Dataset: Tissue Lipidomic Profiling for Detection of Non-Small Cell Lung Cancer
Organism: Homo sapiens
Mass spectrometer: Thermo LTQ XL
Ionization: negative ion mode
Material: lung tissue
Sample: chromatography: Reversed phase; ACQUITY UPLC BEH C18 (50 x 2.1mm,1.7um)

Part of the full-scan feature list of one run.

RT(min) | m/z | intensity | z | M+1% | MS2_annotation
0.62 | 576.257 | 1.6e6 | - | - |
0.62 | 261.088 | 1.6e6 | - | - |
0.62 | 351.156 | 1.6e6 | - | - |
0.62 | 275.104 | 1.6e6 | - | - |
0.62 | 171.078 | 1.5e6 | - | - |
0.62 | 703.267 | 1.3e6 | - | - |
0.62 | 460.209 | 1.3e6 | - | - |
0.62 | 697.309 | 1.3e6 | - | - |
0.62 | 712.349 | 1.3e6 | - | - |
0.62 | 112.039 | 1.2e6 | - | - |
0.62 | 254.103 | 1.2e6 | - | - |
0.62 | 570.246 | 1.2e6 | - | - |
0.62 | 455.194 | 1.2e6 | - | - |
0.62 | 138.018 | 1.1e6 | - | - |
0.62 | 351.120 | 1.1e6 | - | - |
0.62 | 365.172 | 1.1e6 | - | - |
0.62 | 389.103 | 1.1e6 | - | - |
0.62 | 196.097 | 1.1e6 | - | - |
0.62 | 405.167 | 1.0e6 | - | - |
0.62 | 510.176 | 1.0e6 | - | - |
0.62 | 238.108 | 9.9e5 | - | - |
0.62 | 265.119 | 9.7e5 | - | - |
0.65 | 745.314 | 8.9e6 | 1 | 51 |
0.65 | 441.215 | 3.1e6 | - | - |
0.65 | 389.208 | 2.4e6 | - | - |
0.65 | 411.204 | 1.9e6 | - | - |
0.65 | 390.203 | 1.8e6 | - | - |
0.65 | 810.357 | 1.8e6 | 1 | 71 |
0.65 | 417.179 | 1.6e6 | - | - |
0.65 | 530.251 | 1.5e6 | - | - |
0.65 | 208.097 | 1.3e6 | - | - |
0.65 | 169.097 | 1.3e6 | - | - |
0.65 | 287.089 | 1.3e6 | - | - |
0.65 | 291.099 | 1.2e6 | - | - |
0.65 | 134.023 | 1.0e6 | - | - |
0.65 | 166.086 | 9.7e5 | - | - |
0.65 | 308.151 | 9.5e5 | - | - |
0.65 | 516.235 | 9.5e5 | - | - |
0.68 | 140.071 | 8.5e8 | 1 | 8 |
0.68 | 293.151 | 1.5e7 | 1 | 20 |
0.68 | 852.405 | 1.5e7 | 1 | 47 |
0.68 | 350.197 | 6.0e6 | 1 | 29 |
0.68 | 419.183 | 2.0e6 | - | - |
0.68 | 572.262 | 1.7e6 | - | - |
0.68 | 592.236 | 1.7e6 | - | - |
0.68 | 322.177 | 1.6e6 | - | - |
0.68 | 1005.484 | 1.5e6 | - | - |
0.68 | 366.193 | 1.5e6 | - | - |
0.68 | 268.156 | 1.1e6 | - | - |
0.68 | 332.162 | 1.0e6 | - | - |
0.68 | 543.283 | 9.6e5 | 1 | 57 |
0.70 | 282.135 | 5.7e7 | 1 | 16 |
0.70 | 666.061 | 3.2e7 | 1 | 47 |
0.70 | 154.086 | 2.6e7 | 1 | 10 |
0.70 | 265.148 | 2.0e7 | 1 | 13 |
0.70 | 484.246 | 3.7e6 | - | - |
0.70 | 379.260 | 3.3e6 | 1 | 23 |
0.70 | 898.393 | 2.7e6 | - | - |
0.70 | 133.040 | 2.6e6 | - | - |
0.70 | 742.396 | 2.1e6 | - | - |
0.70 | 321.171 | 2.0e6 | - | - |
0.70 | 865.465 | 1.8e6 | - | - |
0.70 | 389.183 | 1.7e6 | - | - |
0.70 | 664.066 | 1.6e6 | - | - |
0.70 | 310.167 | 1.4e6 | - | - |
0.70 | 448.245 | 1.4e6 | - | - |
0.70 | 297.153 | 1.4e6 | - | - |
0.70 | 298.130 | 1.3e6 | - | - |
0.70 | 365.245 | 1.2e6 | - | - |
0.70 | 349.250 | 1.1e6 | - | - |
0.70 | 474.189 | 1.1e6 | - | - |
0.70 | 139.863 | 1.1e6 | - | - |
0.70 | 539.254 | 1.0e6 | - | - |
0.70 | 191.082 | 9.6e5 | - | - |
0.72 | 346.177 | 8.5e7 | 1 | 19 |
0.72 | 208.061 | 6.7e6 | 1 | 14 |
0.72 | 235.108 | 2.9e6 | 1 | 16 |
0.72 | 272.104 | 2.8e6 | - | - |
0.72 | 556.267 | 2.1e6 | 1 | 41 |
0.72 | 140.061 | 1.6e6 | - | - |
0.72 | 305.151 | 1.6e6 | - | - |
0.72 | 324.182 | 1.3e6 | - | - |
0.72 | 259.022 | 1.2e6 | - | - |
0.72 | 483.227 | 1.1e6 | - | - |
0.72 | 403.188 | 1.0e6 | - | - |
0.72 | 140.115 | 1.0e6 | - | - |
0.72 | 140.079 | 1.0e6 | - | - |
0.72 | 278.103 | 9.6e5 | - | - |
0.74 | 212.129 | 3.0e7 | 1 | 11 |
0.74 | 294.171 | 1.2e7 | 1 | 19 |
0.74 | 309.174 | 6.8e6 | 1 | 19 |
0.74 | 161.035 | 6.7e6 | 1 | 11 |
0.74 | 478.220 | 5.1e6 | 1 | 22 |
0.74 | 280.155 | 3.4e6 | 1 | 17 |
0.74 | 662.291 | 3.2e6 | 1 | 33 |
0.74 | 584.276 | 2.9e6 | 1 | 31 |
0.74 | 459.214 | 2.5e6 | 1 | 27 |
0.74 | 296.150 | 2.4e6 | - | - |
0.74 | 485.240 | 2.4e6 | - | - |
0.74 | 487.257 | 1.7e6 | 1 | 32 |
0.74 | 447.214 | 1.5e6 | - | - |
0.74 | 117.044 | 1.4e6 | - | - |
0.74 | 436.170 | 1.2e6 | - | - |
0.74 | 365.208 | 1.1e6 | - | - |
0.74 | 365.183 | 1.1e6 | - | - |
0.76 | 590.234 | 1.2e7 | 1 | 27 |
0.76 | 353.200 | 4.1e6 | 1 | 15 |
0.76 | 140.077 | 3.4e6 | - | - |
0.76 | 619.290 | 2.5e6 | - | - |
0.76 | 421.198 | 1.9e6 | 1 | 23 |
0.76 | 560.261 | 1.8e6 | 1 | 42 |
0.76 | 498.263 | 1.5e6 | - | - |
0.76 | 444.178 | 1.5e6 | - | - |
0.76 | 308.187 | 1.3e6 | - | - |
0.76 | 743.313 | 1.2e6 | - | - |
0.76 | 617.270 | 9.9e5 | - | - |
0.76 | 336.182 | 9.8e5 | - | - |
0.79 | 590.382 | 3.6e6 | 1 | 41 |
0.79 | 349.177 | 2.6e6 | - | - |
0.79 | 595.290 | 2.1e6 | 1 | 25 |
0.79 | 397.226 | 1.9e6 | - | - |
0.79 | 571.314 | 1.4e6 | 1 | 43 |
0.79 | 724.366 | 1.3e6 | 1 | 56 |
0.79 | 561.243 | 1.0e6 | - | - |
0.82 | 293.179 | 1.1e7 | 1 | 15 |
0.82 | 524.278 | 6.6e6 | 1 | 31 |
0.82 | 325.184 | 4.1e6 | 1 | 22 |
0.82 | 737.355 | 3.9e6 | 1 | 41 |
0.82 | 815.370 | 3.6e6 | 1 | 41 |
0.82 | 489.261 | 3.0e6 | 1 | 33 |
0.82 | 319.228 | 2.7e6 | - | - |
0.82 | 252.160 | 2.1e6 | 1 | 16 |
0.82 | 507.273 | 1.7e6 | 1 | 33 |
0.82 | 512.300 | 1.2e6 | - | - |
0.82 | 132.867 | 9.4e5 | - | - |
0.86 | 588.331 | 2.0e6 | 1 | 33 |
0.86 | 382.187 | 1.8e6 | 1 | 25 |
0.86 | 450.263 | 1.7e6 | 1 | 30 | LPE 16:1, C21H42NO7P [M-H]-
0.86 | 538.315 | 1.3e6 | 1 | 25 |
0.89 | 500.279 | 3.6e7 | 1 | 28 |
0.89 | 564.331 | 2.5e6 | 1 | 30 |
0.89 | 909.412 | 9.6e5 | 1 | 55 |
0.92 | 476.279 | 1.2e7 | 1 | 24 |
0.92 | 526.294 | 2.6e6 | 1 | 29 |
0.92 | 528.273 | 1.6e6 | 1 | 29 |
0.94 | 571.289 | 5.2e6 | 1 | 28 |
0.94 | 339.200 | 2.4e6 | 1 | 24 |
0.94 | 597.306 | 1.7e6 | 1 | 31 |
0.94 | 522.284 | 1.6e6 | 1 | 26 |
0.94 | 337.206 | 1.5e6 | 1 | 15 |
0.98 | 502.295 | 3.0e6 | 1 | 27 |
0.98 | 509.289 | 2.4e6 | 1 | 28 |
0.98 | 483.274 | 1.1e6 | 1 | 27 |
1.00 | 473.283 | 2.6e6 | 1 | 32 |
1.00 | 489.278 | 2.3e6 | 1 | 34 |
1.03 | 112.984 | 8.4e6 | - | - |
1.07 | 528.310 | 3.8e6 | 1 | 32 |
1.07 | 308.223 | 3.0e6 | 1 | 20 |
1.07 | 480.311 | 1.4e6 | 1 | 25 |
1.10 | 540.331 | 3.6e7 | 1 | 29 |
1.10 | 356.223 | 1.2e6 | - | - |
1.10 | 608.358 | 9.6e5 | 1 | 30 |
1.13 | 452.279 | 2.4e7 | 1 | 23 | LPE 16:0, C21H44NO7P [M-H]-
1.13 | 566.347 | 3.9e6 | 1 | 34 |
1.16 | 561.280 | 1.3e6 | 1 | 31 |
1.18 | 478.294 | 1.7e7 | 1 | 26 |
1.18 | 294.207 | 6.6e6 | 1 | 19 |
1.18 | 550.314 | 9.4e5 | 1 | 30 |
1.22 | 392.281 | 1.3e7 | 1 | 25 |
1.22 | 397.235 | 2.3e6 | 1 | 25 |
1.22 | 264.197 | 1.6e6 | 1 | 20 |
1.22 | 322.239 | 1.5e6 | - | - |
1.22 | 321.211 | 1.2e6 | 1 | 16 |
1.24 | 599.321 | 2.2e7 | 1 | 32 |
1.24 | 407.257 | 1.6e6 | 1 | 24 |
1.27 | 436.284 | 2.7e7 | 1 | 22 |
1.27 | 532.303 | 1.1e7 | 1 | 30 |
1.27 | 191.019 | 9.3e6 | 1 | 9 |
1.27 | 133.013 | 8.4e6 | 1 | 4 |
1.27 | 418.297 | 5.6e6 | 1 | 32 |
1.27 | 390.269 | 1.8e6 | 1 | 21 |
1.27 | 339.200 | 1.1e6 | - | - |
1.31 | 524.299 | 5.1e6 | 1 | 28 |
1.31 | 668.369 | 1.8e6 | 1 | 38 |
1.31 | 1070.532 | 9.6e5 | 1 | 60 |
1.34 | 462.300 | 5.4e6 | 1 | 24 |
1.34 | 511.305 | 1.6e6 | 1 | 28 |
1.34 | 466.294 | 1.2e6 | 1 | 21 |
1.38 | 308.223 | 4.8e6 | 1 | 20 |
1.47 | 552.330 | 3.0e6 | 1 | 29 |
1.48 | 445.344 | 1.1e6 | 1 | 26 |
1.52 | 336.255 | 2.7e7 | 1 | 21 |
1.52 | 112.984 | 8.0e6 | - | - |
1.52 | 568.362 | 6.7e6 | 1 | 29 |
1.52 | 304.228 | 5.9e6 | 1 | 21 |
1.52 | 419.257 | 5.7e6 | 1 | 23 |
1.52 | 525.310 | 3.4e6 | 1 | 30 |
1.52 | 271.228 | 3.0e6 | 1 | 18 |
1.52 | 451.284 | 2.6e6 | - | - |
1.52 | 382.187 | 2.1e6 | 1 | 21 |
